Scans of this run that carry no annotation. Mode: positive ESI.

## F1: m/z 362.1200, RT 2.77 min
149.071 <0.16>
150.092 <0.16>
151.099 <0.04>
167.094 <0.03>
168.102 <0.20>
184.097 <0.05>
195.023 <0.06>
214.054 <0.22>
298.156 <0.22>
362.118 <1.00>

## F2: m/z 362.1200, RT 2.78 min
149.012 <0.10>
150.055 <0.04>
168.127 <0.15>
184.125 <0.20>
200.141 <0.05>
214.040 <1.00>
298.165 <0.38>
344.273 <0.07>
345.242 <0.13>

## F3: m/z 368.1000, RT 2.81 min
190.082 <1.00>
201.092 <0.15>
220.018 <0.30>
237.110 <0.05>
286.176 <0.05>
350.154 <0.30>

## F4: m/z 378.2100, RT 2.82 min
149.071 <1.00>
166.087 <0.31>
184.097 <0.09>
230.049 <0.53>
296.140 <0.07>
314.150 <0.06>
360.102 <0.18>

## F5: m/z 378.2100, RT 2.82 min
149.041 <0.25>
166.199 <0.11>
230.038 <1.00>
314.205 <0.04>
360.106 <0.32>
361.256 <0.06>

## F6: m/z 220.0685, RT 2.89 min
112.090 <0.17>
160.106 <0.26>
162.030 <0.12>
173.179 <0.50>
174.091 <0.21>
185.204 <0.15>
192.184 <0.80>
196.856 <0.19>
202.200 <1.00>
203.062 <0.62>

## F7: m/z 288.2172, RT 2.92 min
85.071 <0.12>
127.118 <0.03>
229.174 <0.51>
271.143 <0.02>
288.220 <1.00>

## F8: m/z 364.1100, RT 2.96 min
149.071 <0.50>
150.075 <0.28>
150.092 <0.56>
151.094 <0.29>
168.102 <0.72>
169.106 <0.48>
214.054 <0.29>
215.057 <0.31>
298.156 <0.35>
299.159 <1.00>

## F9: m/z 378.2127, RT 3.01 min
99.086 <0.74>
101.103 <0.32>
113.054 <0.42>
115.060 <0.32>
141.081 <0.30>
157.033 <0.52>
159.126 <0.32>
248.243 <0.41>
360.251 <0.71>
361.230 <1.00>

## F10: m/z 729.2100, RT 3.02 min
123.041 <0.05>
190.084 <0.97>
201.009 <0.26>
218.012 <0.43>
220.041 <0.28>
320.138 <0.05>
350.094 <0.19>
368.104 <1.00>
384.099 <0.68>
533.152 <0.06>

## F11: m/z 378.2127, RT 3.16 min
97.013 <0.39>
99.070 <0.65>
113.131 <0.49>
115.086 <0.47>
123.106 <0.37>
141.155 <0.31>
157.156 <0.54>
343.172 <0.27>
360.225 <1.00>
361.217 <0.59>

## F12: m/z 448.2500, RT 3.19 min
99.048 <0.16>
115.040 <0.13>
123.076 <0.12>
157.095 <0.12>
169.126 <0.22>
318.225 <0.25>
371.271 <0.13>
413.207 <0.30>
430.501 <0.42>
431.285 <1.00>

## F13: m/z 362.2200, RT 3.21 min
97.095 <0.11>
101.048 <0.12>
113.129 <0.15>
115.125 <0.07>
123.163 <0.11>
157.031 <0.18>
215.217 <0.07>
302.265 <0.06>
344.230 <0.25>
345.273 <1.00>

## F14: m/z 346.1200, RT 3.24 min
113.065 <0.09>
168.182 <0.15>
198.049 <0.52>
202.030 <0.12>
271.186 <0.07>
283.150 <0.06>
301.075 <0.06>
311.183 <0.11>
328.055 <0.16>
329.119 <1.00>

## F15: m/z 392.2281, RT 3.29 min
97.063 <0.15>
99.137 <0.23>
101.102 <0.11>
113.102 <0.24>
123.152 <0.12>
157.118 <0.22>
357.228 <0.27>
373.651 <0.11>
374.328 <0.61>
375.186 <1.00>

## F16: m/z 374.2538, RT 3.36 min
86.101 <0.09>
146.114 <0.16>
169.182 <0.07>
297.194 <0.11>
311.279 <0.08>
329.229 <0.10>
338.344 <0.05>
339.184 <0.19>
356.370 <0.28>
357.194 <1.00>

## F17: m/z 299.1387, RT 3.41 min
199.114 <0.03>
211.165 <0.02>
221.237 <0.01>
239.133 <0.02>
253.233 <0.04>
257.202 <0.01>
263.273 <0.02>
271.240 <0.01>
281.213 <0.12>
299.142 <1.00>

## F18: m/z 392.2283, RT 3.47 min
97.064 <0.20>
99.113 <0.27>
111.134 <0.13>
113.075 <0.28>
123.058 <0.12>
156.978 <0.33>
356.343 <0.13>
357.245 <0.26>
374.241 <0.86>
375.142 <1.00>

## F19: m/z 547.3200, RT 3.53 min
417.309 <0.33>
449.266 <0.12>
459.372 <0.15>
487.168 <0.22>
489.434 <0.16>
501.432 <0.09>
511.377 <0.13>
512.360 <0.24>
529.206 <1.00>
530.243 <0.60>

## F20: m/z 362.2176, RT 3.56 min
97.088 <0.13>
99.061 <0.16>
101.097 <0.13>
113.065 <0.18>
115.104 <0.11>
157.030 <0.14>
299.167 <0.08>
327.265 <0.11>
344.334 <0.27>
345.240 <1.00>

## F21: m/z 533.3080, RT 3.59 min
403.252 <0.27>
419.431 <0.13>
445.417 <0.14>
473.308 <0.31>
475.283 <0.28>
498.357 <0.20>
515.295 <1.00>
516.359 <0.56>
524.871 <0.55>
525.577 <0.14>

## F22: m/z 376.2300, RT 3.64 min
97.100 <0.10>
99.020 <0.33>
113.109 <0.08>
157.030 <0.49>
169.128 <0.08>
331.252 <0.06>
341.136 <0.35>
358.423 <0.22>
359.162 <1.00>
376.225 <0.28>

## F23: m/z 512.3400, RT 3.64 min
104.107 <0.37>
184.074 <1.00>
494.325 <0.15>
512.335 <0.71>

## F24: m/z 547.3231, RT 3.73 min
229.223 <0.09>
417.301 <0.32>
449.147 <0.11>
487.269 <0.25>
489.326 <0.24>
503.505 <0.12>
511.263 <0.17>
512.341 <0.16>
529.223 <1.00>
530.235 <0.72>

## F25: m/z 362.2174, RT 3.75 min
97.072 <0.12>
99.044 <0.16>
101.070 <0.12>
115.106 <0.09>
157.075 <0.14>
232.250 <0.11>
302.149 <0.09>
327.202 <0.08>
344.419 <0.21>
345.305 <1.00>

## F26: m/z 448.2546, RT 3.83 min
99.092 <0.16>
109.092 <0.13>
115.125 <0.16>
123.115 <0.15>
157.114 <0.17>
169.050 <0.23>
318.189 <0.39>
413.256 <0.30>
430.320 <0.34>
431.213 <1.00>

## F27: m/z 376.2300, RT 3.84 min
97.085 <0.11>
99.038 <0.30>
113.029 <0.11>
141.065 <0.08>
157.038 <0.48>
169.128 <0.08>
341.167 <0.32>
358.287 <0.21>
359.260 <1.00>
376.235 <0.30>

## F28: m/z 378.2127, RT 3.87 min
99.023 <0.72>
111.126 <0.27>
113.059 <0.47>
115.091 <0.57>
141.089 <0.40>
157.067 <0.57>
248.134 <0.54>
343.225 <0.27>
360.332 <1.00>
361.249 <0.80>

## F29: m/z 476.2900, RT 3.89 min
113.055 <0.07>
123.125 <0.07>
157.126 <0.07>
346.186 <0.12>
399.261 <0.09>
441.271 <0.18>
457.500 <0.09>
458.396 <0.17>
459.243 <1.00>
476.296 <0.24>

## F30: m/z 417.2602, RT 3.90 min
113.092 <0.06>
123.077 <0.09>
157.137 <0.10>
169.108 <0.07>
341.225 <0.15>
358.327 <0.07>
373.232 <0.06>
383.268 <0.22>
400.411 <0.20>
401.191 <1.00>

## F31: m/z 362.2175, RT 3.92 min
99.040 <0.21>
111.145 <0.11>
113.136 <0.13>
123.160 <0.07>
157.146 <0.11>
215.186 <0.07>
232.271 <0.07>
344.187 <0.18>
345.111 <1.00>
362.221 <0.60>

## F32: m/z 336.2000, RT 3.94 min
97.065 <0.84>
99.044 <0.69>
121.090 <0.40>
123.081 <0.50>
131.071 <0.97>
137.096 <0.61>
164.107 <1.00>
222.150 <0.53>
318.211 <0.79>
318.233 <0.55>

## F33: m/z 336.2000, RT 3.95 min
99.075 <0.07>
115.147 <0.08>
123.143 <0.10>
164.200 <0.07>
224.275 <0.06>
276.266 <0.12>
290.234 <0.12>
300.210 <0.09>
318.197 <1.00>
319.172 <0.30>

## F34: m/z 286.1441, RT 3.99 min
201.062 <1.00>
268.096 <0.09>
269.120 <0.21>

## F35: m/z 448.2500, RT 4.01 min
113.063 <0.17>
115.039 <0.17>
123.073 <0.19>
157.005 <0.22>
169.063 <0.31>
318.179 <0.45>
371.161 <0.18>
413.276 <0.38>
430.396 <0.49>
431.237 <1.00>

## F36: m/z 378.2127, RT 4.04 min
99.089 <0.59>
113.068 <0.52>
115.062 <0.76>
141.097 <0.39>
142.177 <0.20>
157.115 <0.41>
248.302 <0.30>
343.269 <0.23>
360.330 <1.00>
361.285 <0.90>

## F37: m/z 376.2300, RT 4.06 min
99.063 <0.28>
113.154 <0.11>
115.081 <0.10>
123.128 <0.06>
141.110 <0.10>
157.062 <0.56>
169.168 <0.09>
299.169 <0.07>
341.179 <0.28>
359.213 <1.00>

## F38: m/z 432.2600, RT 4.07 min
113.133 <0.06>
123.086 <0.05>
127.048 <0.05>
302.211 <0.08>
369.228 <0.05>
381.289 <0.06>
396.340 <0.09>
397.245 <0.13>
413.813 <0.09>
415.269 <1.00>

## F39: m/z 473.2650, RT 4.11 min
267.234 <0.12>
343.249 <0.17>
385.302 <0.17>
413.337 <0.13>
417.265 <0.11>
427.426 <0.17>
437.270 <0.17>
438.272 <0.16>
455.278 <1.00>
456.314 <0.57>

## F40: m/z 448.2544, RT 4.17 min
98.995 <0.20>
115.009 <0.17>
123.025 <0.17>
169.096 <0.31>
318.266 <0.47>
371.105 <0.16>
392.105 <0.17>
413.313 <0.30>
430.437 <0.51>
431.217 <1.00>

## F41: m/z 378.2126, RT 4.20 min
99.134 <0.71>
101.095 <0.48>
111.121 <0.36>
113.073 <0.40>
115.116 <0.67>
141.123 <0.37>
157.066 <0.50>
248.250 <0.41>
360.321 <1.00>
361.272 <0.85>

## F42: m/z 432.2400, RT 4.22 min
99.096 <0.06>
111.098 <0.05>
113.067 <0.06>
302.154 <0.05>
381.253 <0.05>
395.311 <0.06>
396.290 <0.11>
397.223 <0.11>
413.333 <0.07>
415.289 <1.00>

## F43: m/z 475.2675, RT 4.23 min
111.105 <0.05>
113.148 <0.06>
123.088 <0.09>
346.248 <0.12>
399.129 <0.12>
425.356 <0.05>
441.323 <0.21>
457.475 <0.07>
458.525 <0.16>
459.276 <1.00>

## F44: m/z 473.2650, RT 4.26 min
283.181 <0.16>
343.192 <0.24>
399.277 <0.16>
413.189 <0.18>
415.388 <0.18>
427.226 <0.19>
437.332 <0.17>
438.220 <0.21>
455.240 <1.00>
456.212 <0.75>

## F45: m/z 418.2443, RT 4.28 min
275.248 <0.08>
305.212 <0.10>
342.249 <0.07>
359.220 <0.16>
361.268 <0.08>
373.207 <0.10>
383.302 <0.15>
384.289 <0.10>
401.278 <1.00>
402.233 <0.54>

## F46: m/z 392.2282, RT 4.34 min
97.046 <0.21>
99.042 <0.32>
113.106 <0.24>
115.125 <0.13>
123.108 <0.12>
157.129 <0.28>
329.243 <0.12>
357.291 <0.33>
374.309 <0.80>
375.179 <1.00>

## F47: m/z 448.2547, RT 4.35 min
97.083 <0.16>
99.043 <0.19>
115.048 <0.19>
157.063 <0.17>
169.104 <0.26>
318.224 <0.40>
392.163 <0.37>
413.260 <0.26>
430.420 <0.40>
431.259 <1.00>

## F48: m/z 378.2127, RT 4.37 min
97.061 <0.57>
99.073 <0.66>
101.077 <0.39>
113.088 <0.43>
115.120 <0.55>
123.088 <0.34>
141.172 <0.44>
157.126 <0.48>
360.243 <0.55>
361.122 <1.00>

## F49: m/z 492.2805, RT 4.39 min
111.150 <0.17>
123.096 <0.23>
157.142 <0.22>
362.187 <0.58>
425.317 <0.18>
432.321 <0.37>
457.291 <0.34>
473.337 <0.18>
474.411 <1.00>
475.258 <0.91>

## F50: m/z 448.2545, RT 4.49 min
99.031 <0.18>
113.104 <0.18>
115.130 <0.19>
122.961 <0.17>
157.127 <0.15>
169.037 <0.25>
318.247 <0.36>
413.204 <0.24>
430.404 <0.52>
431.215 <1.00>

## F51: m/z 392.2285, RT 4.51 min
97.039 <0.17>
99.080 <0.31>
113.065 <0.29>
157.047 <0.30>
329.245 <0.14>
332.261 <0.13>
356.317 <0.14>
357.240 <0.30>
374.246 <0.85>
375.138 <1.00>

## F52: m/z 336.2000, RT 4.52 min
97.110 <0.11>
115.068 <0.12>
123.093 <0.12>
222.213 <0.12>
248.208 <0.13>
276.186 <0.12>
278.226 <0.13>
301.261 <0.14>
318.219 <1.00>
319.206 <0.45>

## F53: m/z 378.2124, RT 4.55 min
99.018 <0.61>
101.106 <0.41>
111.141 <0.35>
113.081 <0.52>
115.125 <0.60>
157.103 <0.47>
248.225 <0.48>
343.225 <0.50>
360.296 <0.91>
361.231 <1.00>

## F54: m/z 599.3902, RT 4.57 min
184.148 <0.59>
216.066 <0.39>
298.151 <1.00>
302.193 <0.17>
385.234 <0.23>
459.245 <0.05>
467.309 <0.24>
499.326 <0.51>
581.262 <0.10>
590.967 <0.06>

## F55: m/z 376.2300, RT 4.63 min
97.075 <0.10>
99.027 <0.30>
113.064 <0.09>
157.016 <0.42>
168.991 <0.07>
299.221 <0.09>
341.239 <0.16>
358.393 <0.30>
359.162 <1.00>
376.227 <0.39>

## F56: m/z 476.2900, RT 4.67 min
113.079 <0.09>
123.073 <0.10>
156.949 <0.06>
346.221 <0.16>
399.215 <0.07>
420.363 <0.05>
441.218 <0.14>
457.546 <0.07>
458.440 <0.21>
459.220 <1.00>

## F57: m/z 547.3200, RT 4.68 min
417.330 <0.44>
449.211 <0.14>
459.330 <0.18>
487.280 <0.37>
489.362 <0.24>
511.333 <0.27>
512.438 <0.24>
528.642 <0.23>
529.468 <1.00>
530.369 <0.59>

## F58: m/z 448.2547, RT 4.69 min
99.021 <0.22>
123.067 <0.18>
157.129 <0.20>
169.035 <0.30>
318.233 <0.35>
413.286 <0.24>
429.513 <0.15>
430.417 <0.44>
431.227 <1.00>
448.249 <0.63>

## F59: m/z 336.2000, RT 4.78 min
97.065 <0.66>
101.060 <0.42>
115.076 <0.74>
123.081 <0.70>
131.070 <0.48>
164.108 <0.41>
222.149 <0.45>
318.178 <0.41>
318.210 <1.00>
318.242 <0.60>

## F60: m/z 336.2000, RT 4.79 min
115.104 <0.07>
123.043 <0.09>
222.258 <0.08>
248.170 <0.10>
276.092 <0.06>
290.187 <0.05>
300.274 <0.10>
301.220 <0.06>
318.202 <1.00>
319.201 <0.39>

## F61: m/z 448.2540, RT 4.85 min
99.014 <0.17>
123.088 <0.14>
157.151 <0.14>
169.066 <0.29>
318.136 <0.45>
392.240 <0.13>
413.231 <0.26>
429.388 <0.20>
430.357 <0.61>
431.225 <1.00>

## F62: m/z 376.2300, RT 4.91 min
97.103 <0.10>
99.030 <0.29>
113.046 <0.12>
123.079 <0.07>
157.048 <0.43>
299.204 <0.07>
320.140 <0.09>
341.224 <0.32>
358.415 <0.27>
359.190 <1.00>

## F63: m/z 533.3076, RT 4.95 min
288.909 <0.31>
300.910 <0.17>
304.904 <0.14>
317.912 <0.09>
322.915 <0.15>
347.922 <0.27>
415.857 <0.16>
474.871 <1.00>
492.882 <0.26>
533.307 <0.12>

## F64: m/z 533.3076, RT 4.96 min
403.277 <0.19>
445.368 <0.11>
473.307 <0.37>
475.225 <0.28>
487.313 <0.11>
497.308 <0.21>
498.298 <0.21>
515.399 <1.00>
516.316 <0.49>
524.727 <0.41>

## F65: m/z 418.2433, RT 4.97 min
275.076 <0.06>
359.177 <0.16>
361.363 <0.10>
363.222 <0.08>
373.237 <0.13>
375.240 <0.07>
383.373 <0.14>
384.250 <0.07>
401.288 <1.00>
402.271 <0.39>

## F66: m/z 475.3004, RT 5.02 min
99.070 <0.06>
113.121 <0.08>
123.079 <0.08>
157.105 <0.09>
346.194 <0.13>
399.230 <0.07>
441.202 <0.15>
457.339 <0.11>
458.326 <0.23>
459.228 <1.00>

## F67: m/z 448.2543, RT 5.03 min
99.043 <0.20>
115.119 <0.17>
141.114 <0.16>
169.055 <0.32>
318.196 <0.31>
413.273 <0.33>
429.408 <0.29>
430.419 <0.65>
431.230 <1.00>
448.261 <0.77>

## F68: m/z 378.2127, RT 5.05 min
99.091 <0.83>
141.177 <0.45>
142.132 <0.19>
157.105 <0.42>
248.190 <0.54>
318.287 <0.27>
343.304 <0.44>
359.336 <0.19>
360.276 <1.00>
361.244 <0.72>

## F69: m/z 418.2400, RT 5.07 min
99.052 <0.14>
111.089 <0.06>
113.120 <0.09>
123.134 <0.06>
157.082 <0.11>
341.232 <0.14>
373.278 <0.07>
383.156 <0.20>
400.370 <0.24>
401.208 <1.00>

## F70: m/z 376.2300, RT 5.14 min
97.066 <0.12>
99.034 <0.41>
113.019 <0.13>
157.059 <0.60>
169.129 <0.09>
320.149 <0.27>
341.234 <0.33>
358.358 <0.36>
359.122 <1.00>
376.228 <0.56>

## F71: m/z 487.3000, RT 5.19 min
375.167 <0.10>
431.219 <1.00>

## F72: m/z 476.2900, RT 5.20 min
113.057 <0.09>
123.062 <0.08>
157.024 <0.10>
346.336 <0.15>
399.230 <0.08>
420.263 <0.09>
441.125 <0.24>
457.459 <0.13>
458.531 <0.26>
459.306 <1.00>

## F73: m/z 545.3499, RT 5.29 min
355.241 <0.21>
415.277 <0.32>
457.394 <0.19>
485.353 <0.30>
487.379 <0.30>
499.380 <0.17>
509.708 <0.18>
510.411 <0.24>
527.289 <1.00>
528.319 <0.79>

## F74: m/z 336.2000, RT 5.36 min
97.065 <0.46>
115.075 <0.35>
123.081 <0.50>
137.097 <0.38>
164.108 <0.68>
204.138 <0.48>
222.151 <0.39>
318.165 <0.44>
318.209 <1.00>
318.242 <0.43>

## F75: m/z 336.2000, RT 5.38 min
99.065 <0.11>
123.135 <0.15>
222.187 <0.12>
248.265 <0.11>
278.260 <0.14>
285.179 <0.09>
290.269 <0.10>
300.195 <0.10>
318.220 <1.00>
319.220 <0.43>

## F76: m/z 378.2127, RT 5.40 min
99.133 <0.60>
113.083 <0.47>
115.123 <0.62>
141.137 <0.34>
157.121 <0.55>
231.172 <0.20>
248.243 <0.45>
318.248 <0.23>
360.287 <1.00>
361.346 <0.69>

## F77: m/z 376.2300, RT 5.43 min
97.074 <0.07>
99.057 <0.27>
157.070 <0.33>
299.215 <0.07>
319.140 <0.26>
320.168 <1.00>
331.327 <0.05>
341.248 <0.24>
358.400 <0.26>
359.208 <0.76>

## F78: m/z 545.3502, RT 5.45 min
123.143 <0.15>
197.036 <0.16>
415.364 <0.24>
457.328 <0.22>
478.289 <0.17>
485.284 <0.23>
487.279 <0.26>
510.405 <0.33>
527.357 <1.00>
528.337 <0.83>

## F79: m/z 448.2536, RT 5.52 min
99.025 <0.18>
113.074 <0.15>
115.064 <0.21>
123.099 <0.17>
169.080 <0.29>
318.217 <0.40>
413.246 <0.30>
429.337 <0.39>
430.354 <0.77>
431.226 <1.00>

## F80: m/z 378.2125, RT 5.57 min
101.042 <0.41>
111.116 <0.34>
113.064 <0.50>
115.021 <0.56>
141.008 <0.50>
157.141 <0.48>
248.175 <0.60>
343.291 <0.29>
360.218 <1.00>
361.171 <0.73>

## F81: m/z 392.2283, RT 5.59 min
98.994 <0.17>
112.982 <0.19>
157.018 <0.19>
262.148 <0.11>
332.346 <0.14>
357.148 <0.18>
373.299 <0.12>
374.241 <0.67>
375.131 <0.71>
392.229 <1.00>

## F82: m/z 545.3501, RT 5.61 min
153.129 <0.17>
413.336 <0.16>
457.265 <0.20>
469.217 <0.13>
485.331 <0.22>
509.359 <0.22>
510.307 <0.24>
527.336 <1.00>
528.346 <0.44>
536.790 <0.15>

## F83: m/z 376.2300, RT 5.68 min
97.064 <0.07>
99.042 <0.24>
113.095 <0.06>
157.064 <0.38>
169.136 <0.06>
319.184 <0.27>
320.133 <1.00>
341.199 <0.31>
358.413 <0.25>
359.211 <0.65>

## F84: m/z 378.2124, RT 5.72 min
97.116 <0.50>
111.134 <0.22>
113.077 <0.39>
115.136 <0.61>
123.122 <0.30>
137.144 <0.21>
157.079 <0.59>
248.182 <0.33>
360.238 <1.00>
361.198 <0.72>

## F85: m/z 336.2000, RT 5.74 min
95.086 <0.36>
97.064 <0.45>
99.044 <0.41>
101.060 <0.37>
103.122 <0.38>
123.080 <0.77>
131.070 <0.67>
164.108 <0.44>
318.207 <1.00>
318.236 <0.68>

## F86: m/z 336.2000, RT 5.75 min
99.103 <0.10>
206.169 <0.07>
222.243 <0.08>
248.254 <0.08>
276.051 <0.07>
278.249 <0.12>
285.194 <0.08>
290.116 <0.10>
318.221 <1.00>
319.152 <0.32>

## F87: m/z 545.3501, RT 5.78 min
371.106 <0.12>
415.318 <0.14>
457.220 <0.12>
485.315 <0.21>
487.287 <0.14>
501.489 <0.12>
509.274 <0.25>
526.343 <0.16>
527.301 <1.00>
528.367 <0.52>

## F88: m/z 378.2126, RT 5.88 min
97.070 <0.57>
99.083 <0.60>
101.127 <0.49>
113.150 <0.46>
115.113 <0.46>
123.099 <0.39>
157.087 <0.29>
248.161 <0.58>
360.330 <1.00>
361.196 <0.66>

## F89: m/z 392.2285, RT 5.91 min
97.136 <0.15>
99.065 <0.21>
113.051 <0.31>
115.139 <0.19>
157.061 <0.26>
329.049 <0.15>
357.320 <0.29>
373.359 <0.18>
374.301 <0.93>
375.169 <1.00>

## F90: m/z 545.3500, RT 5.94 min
326.834 <0.11>
415.214 <0.22>
457.303 <0.18>
485.297 <0.17>
487.403 <0.17>
509.368 <0.21>
510.345 <0.26>
526.382 <0.24>
527.406 <1.00>
528.378 <0.70>

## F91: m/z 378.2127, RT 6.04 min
97.005 <0.38>
98.997 <0.63>
101.119 <0.41>
115.094 <0.55>
123.029 <0.26>
141.104 <0.27>
157.133 <0.44>
248.144 <0.27>
360.309 <1.00>
361.181 <0.69>

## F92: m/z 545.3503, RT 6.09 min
184.159 <0.23>
375.153 <0.10>
413.403 <0.09>
415.415 <0.09>
450.515 <0.14>
487.362 <0.09>
510.264 <0.12>
526.327 <0.82>
527.327 <1.00>
528.219 <0.31>

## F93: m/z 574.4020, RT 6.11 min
455.205 <0.08>
481.021 <0.13>
487.378 <0.11>
497.156 <0.10>
514.511 <0.14>
521.331 <0.12>
539.299 <0.60>
555.514 <0.22>
556.400 <0.46>
557.298 <1.00>

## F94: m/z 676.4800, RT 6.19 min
616.760 <0.05>
617.878 <0.13>
618.515 <1.00>
659.447 <0.04>

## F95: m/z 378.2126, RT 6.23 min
97.097 <0.42>
99.030 <0.76>
113.058 <0.33>
114.931 <0.43>
123.038 <0.46>
141.130 <0.30>
157.068 <0.44>
248.143 <0.54>
360.254 <1.00>
361.168 <0.82>

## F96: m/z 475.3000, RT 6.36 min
335.281 <0.36>
415.329 <0.06>
417.295 <0.04>
419.316 <0.08>
420.253 <0.26>
441.326 <0.06>
458.318 <1.00>
459.270 <0.36>

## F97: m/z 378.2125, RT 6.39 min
99.102 <0.40>
101.071 <0.25>
113.028 <0.35>
115.070 <0.49>
123.134 <0.29>
141.034 <0.26>
157.084 <0.33>
248.129 <0.33>
360.208 <1.00>
361.239 <0.56>

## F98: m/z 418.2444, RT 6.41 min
123.143 <0.06>
331.407 <0.08>
359.355 <0.13>
361.228 <0.08>
363.185 <0.50>
373.415 <0.12>
383.384 <0.22>
384.358 <0.05>
401.354 <1.00>
402.229 <0.20>

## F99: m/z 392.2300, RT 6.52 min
97.050 <0.17>
99.026 <0.21>
113.059 <0.21>
149.085 <0.10>
157.142 <0.25>
280.162 <0.10>
356.981 <0.48>
373.277 <0.21>
374.286 <1.00>
375.185 <0.72>

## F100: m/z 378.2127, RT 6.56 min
95.084 <0.17>
97.096 <0.26>
101.089 <0.16>
113.084 <0.37>
115.156 <0.28>
141.185 <0.19>
157.125 <0.19>
248.030 <0.18>
360.349 <1.00>
361.212 <0.48>

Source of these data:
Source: Homo sapiens
Mass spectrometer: LTQ Velos ETD
Study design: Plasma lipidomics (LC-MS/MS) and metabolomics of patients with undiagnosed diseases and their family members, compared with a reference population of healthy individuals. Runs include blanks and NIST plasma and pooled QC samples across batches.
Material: blood plasma
Method: LC-MS/MS lipidomics, positive mode
Clinical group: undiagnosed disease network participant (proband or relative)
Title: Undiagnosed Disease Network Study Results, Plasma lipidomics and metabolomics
